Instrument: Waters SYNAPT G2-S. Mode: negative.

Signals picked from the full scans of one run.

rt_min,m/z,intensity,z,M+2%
12.16,618.9641,4.4e2,-,-
12.16,736.5199,4.0e2,-,-
12.16,250.1460,2.4e2,-,-
12.22,391.2913,4.3e2,-,-
12.22,721.4816,2.9e2,-,-
12.22,312.1721,2.6e2,-,-
12.22,775.6004,2.6e2,-,-
12.22,729.5291,2.5e2,-,-
12.22,435.2408,2.4e2,-,-
12.22,728.5203,2.1e2,-,-
12.22,820.5556,1.9e2,-,-
12.22,185.0084,1.1e2,-,-
12.30,434.2393,4.2e2,-,-
12.30,342.1980,3.0e2,-,-
12.36,775.5495,4.6e2,-,-
12.36,591.3614,2.8e2,-,-
12.36,325.7984,1.4e2,-,-
12.41,337.1837,4.9e2,-,-
12.41,720.4806,2.8e2,-,-
12.41,305.8734,1.7e2,-,-
12.41,305.8156,1.2e2,-,-
12.49,793.5526,7.1e2,-,-
12.49,305.1940,3.4e2,-,-
12.49,737.5259,2.4e2,-,-
12.49,338.1901,2.1e2,-,-
12.49,792.4912,1.6e2,-,-
12.55,541.3423,7.2e2,1,-
12.55,349.2067,4.4e2,-,-
12.55,305.8207,3.1e2,-,-
12.55,770.5525,2.8e2,-,-
12.55,305.8423,2.1e2,-,-
12.55,746.4841,1.6e2,-,-
12.63,804.5653,5.1e2,-,-
12.63,305.2375,3.1e2,-,-
12.63,317.2164,2.6e2,-,-
12.63,737.4799,1.4e2,-,-
12.68,367.2152,7.4e2,-,-
12.68,790.5980,6.1e2,-,-
12.68,187.0073,2.3e2,-,-
12.68,505.3488,2.0e2,-,-
12.68,761.4794,2.0e2,-,-
12.68,266.1505,1.8e2,-,-
12.68,698.4920,1.7e2,-,-
12.68,242.9858,1.6e2,-,-
12.68,794.5038,1.0e2,-,-
12.76,573.3313,7.2e2,-,-
12.76,339.8818,6.2e2,-,-
12.76,339.8457,5.4e2,-,-
12.76,339.8598,4.4e2,-,-
12.76,339.8054,4.1e2,-,-
12.76,339.6411,3.3e2,-,-
12.76,767.5033,3.3e2,-,-
12.76,477.3261,3.3e2,-,-
12.76,197.0268,2.9e2,-,-
12.76,721.4905,2.7e2,-,-
12.76,822.6021,2.6e2,-,-
12.76,355.2141,2.4e2,-,-
12.76,305.8090,2.4e2,-,-
12.76,339.5318,2.2e2,-,-
12.76,722.4882,2.1e2,-,-
12.76,836.5279,1.8e2,-,-
12.76,134.8656,1.4e2,-,-
12.76,451.3249,1.2e2,-,-
12.82,339.1769,5.4e2,-,-
12.82,339.8945,5.2e2,-,-
12.82,339.9909,5.2e2,-,-
12.82,239.0751,3.2e2,-,-
12.82,339.4332,2.8e2,-,-
12.82,339.3517,2.8e2,-,-
12.82,297.1538,2.4e2,-,-
12.82,521.3086,2.0e2,-,-
12.82,339.3026,1.8e2,-,-
12.82,495.2951,1.7e2,-,-
12.88,339.8264,6.6e2,-,-
12.88,585.3690,5.4e2,-,-
12.88,339.9189,4.9e2,-,-
12.88,170.0048,4.1e2,-,-
12.88,340.0055,3.8e2,-,-
12.88,119.0499,3.8e2,-,-
12.88,617.3584,3.7e2,-,-
12.88,237.0361,3.2e2,-,-
12.88,339.5560,3.0e2,-,-
12.88,339.5414,2.7e2,-,-
12.88,726.5145,2.6e2,-,-
12.88,225.0599,2.4e2,-,-
12.88,340.1113,2.2e2,-,-
12.88,305.9013,2.0e2,-,-
12.88,195.0121,2.0e2,-,-
12.88,305.8844,1.9e2,-,-
12.88,239.0670,1.8e2,-,-
12.88,340.0181,1.6e2,-,-
12.88,491.3590,1.2e2,-,-
12.96,339.8164,7.8e2,-,-
12.96,339.9523,6.1e2,-,-
12.96,339.9068,5.9e2,-,-
12.96,339.7672,4.6e2,-,-
12.96,369.2380,3.4e2,-,-
12.96,337.0300,3.0e2,-,-
12.96,764.5837,2.8e2,-,-
12.96,355.2101,2.7e2,-,-
12.96,629.3969,2.2e2,-,-
12.96,339.4156,2.1e2,-,-
12.96,701.4995,1.9e2,-,-
12.96,391.2536,1.7e2,-,-
13.02,339.2363,3.2e2,-,-
13.02,725.5100,2.7e2,-,-
13.15,493.2640,5.8e2,-,-
13.15,339.9612,3.8e2,-,-
13.15,433.2999,3.8e2,-,-
13.15,106.0042,3.5e2,-,-
13.15,363.2574,3.5e2,-,-
13.15,465.3422,3.0e2,-,-
13.15,170.9390,2.9e2,-,-
13.15,235.1010,2.6e2,-,-
13.15,121.0290,1.9e2,-,-
13.23,349.2415,6.0e2,-,-
13.23,517.3959,4.7e2,-,-
13.23,179.0391,3.0e2,-,-
13.23,379.2320,2.9e2,-,-
13.23,435.2785,2.6e2,-,-
13.23,405.3052,2.5e2,-,-
13.23,312.1720,2.3e2,-,-
13.23,391.0031,1.9e2,-,-
13.29,473.2835,5.8e2,-,-
13.29,820.5859,4.7e2,-,-
13.29,141.9241,3.4e2,-,-
13.29,251.0516,2.6e2,-,-
13.29,138.0195,2.2e2,-,-
13.35,387.2190,7.6e2,-,-
13.35,794.5342,7.2e2,-,-
13.35,774.5944,5.6e2,-,-
13.35,793.5328,3.9e2,-,-
13.49,842.4753,6.5e2,-,-
13.49,743.6138,4.9e2,-,-
13.57,752.5252,7.7e2,-,-
13.57,268.8686,7.4e2,-,-
13.57,760.4974,5.1e2,-,-
13.57,775.5354,3.9e2,-,-
13.57,775.6005,3.5e2,-,-
13.57,524.2767,3.0e2,-,-
13.57,728.5246,2.8e2,-,-
13.71,394.8909,7.3e2,-,-
13.71,258.9154,5.9e2,-,-
13.71,336.8573,2.3e2,-,-
13.77,326.9041,7.3e2,-,-
13.77,102.9484,6.6e2,-,-
13.77,148.8996,4.8e2,-,-
13.77,129.9749,4.2e2,-,-
13.77,206.9728,3.1e2,-,-
13.77,372.9020,2.3e2,-,-
13.82,330.8808,4.8e2,-,-
13.82,443.8338,4.0e2,-,-
13.82,460.8364,3.7e2,-,-
13.82,217.8608,2.5e2,-,-
13.82,260.9161,2.5e2,-,-
13.90,407.8160,4.2e2,-,-
13.90,265.8280,4.2e2,-,-
13.90,236.9292,3.7e2,-,-
13.90,309.8585,2.4e2,-,-
13.90,592.7311,2.3e2,-,-
13.90,339.9115,2.1e2,-,-
13.90,469.8222,1.8e2,-,-
13.90,149.9274,1.7e2,-,-
13.90,493.8104,1.6e2,-,-
13.96,291.8835,7.8e2,-,-
13.96,149.9076,7.3e2,-,-
13.96,507.8774,4.0e2,-,-
13.96,385.8702,3.6e2,-,-
13.96,233.9306,3.5e2,-,-
13.96,560.7939,3.5e2,-,-
13.96,354.8357,3.0e2,-,-
13.96,357.8714,2.9e2,-,-
13.96,618.7885,2.9e2,-,-
13.96,489.8323,2.4e2,-,-
13.96,312.8423,2.4e2,-,-
13.96,340.8345,2.3e2,-,-
13.96,624.8027,2.2e2,-,-
13.96,363.8914,1.9e2,-,-
13.96,234.8707,1.5e2,-,-
14.04,263.8659,5.5e2,-,-
14.04,278.8534,5.4e2,-,-
14.04,379.8218,4.9e2,-,-
14.04,422.8229,4.1e2,-,-
14.04,576.7573,3.8e2,-,-
14.04,595.7007,3.5e2,-,-
14.04,527.8186,3.3e2,-,-
14.04,482.8109,3.2e2,-,-
14.04,245.8771,2.9e2,-,-
14.04,375.8447,2.4e2,-,-
14.04,191.9358,2.4e2,-,-
14.04,190.8725,2.4e2,-,-
14.04,387.8339,2.2e2,-,-
14.04,392.8448,2.2e2,-,-
14.04,399.8565,2.2e2,-,-
14.10,427.8574,4.9e2,-,-
14.10,529.7917,3.0e2,-,-
14.10,531.7580,2.5e2,-,-
14.10,479.7768,2.3e2,-,-
14.10,222.8461,1.9e2,-,-
14.10,426.8190,1.9e2,-,-
14.10,318.8812,1.8e2,-,-
14.10,208.9345,1.6e2,-,-
14.10,525.7857,1.2e2,-,-
14.17,433.8750,5.4e2,-,-
14.17,241.9004,3.9e2,-,-
14.17,463.7704,3.2e2,-,-
14.17,226.8759,2.4e2,-,-
14.17,495.8482,2.3e2,-,-
14.17,353.8583,2.3e2,-,-
14.17,611.8181,2.2e2,-,-
14.17,776.6437,1.7e2,-,-
14.17,241.9104,1.7e2,-,-
14.17,446.1619,1.3e2,-,-
14.23,346.8411,3.8e2,-,-
14.23,514.7903,2.8e2,-,-
14.23,605.7598,2.4e2,-,-
14.23,544.8245,2.3e2,-,-
14.23,421.8110,2.0e2,-,-
14.29,135.9013,2.6e2,-,-
14.29,477.8370,2.5e2,-,-
14.29,425.8211,2.5e2,-,-
14.29,631.7139,2.3e2,-,-
14.29,563.7294,1.9e2,-,-
14.29,741.6692,1.2e2,-,-
14.37,692.7935,2.7e2,-,-
14.37,273.8900,2.6e2,-,-
14.37,476.8427,2.4e2,-,-
14.37,718.7542,1.9e2,-,-
14.43,497.8248,2.4e2,-,-
14.43,512.8578,1.1e2,-,-
14.50,229.9127,2.3e2,-,-
14.50,196.9217,2.2e2,-,-
14.56,514.8970,4.3e2,-,-
14.56,243.9461,1.3e2,-,-
14.64,379.8553,3.1e2,-,-
14.64,541.7840,1.4e2,-,-
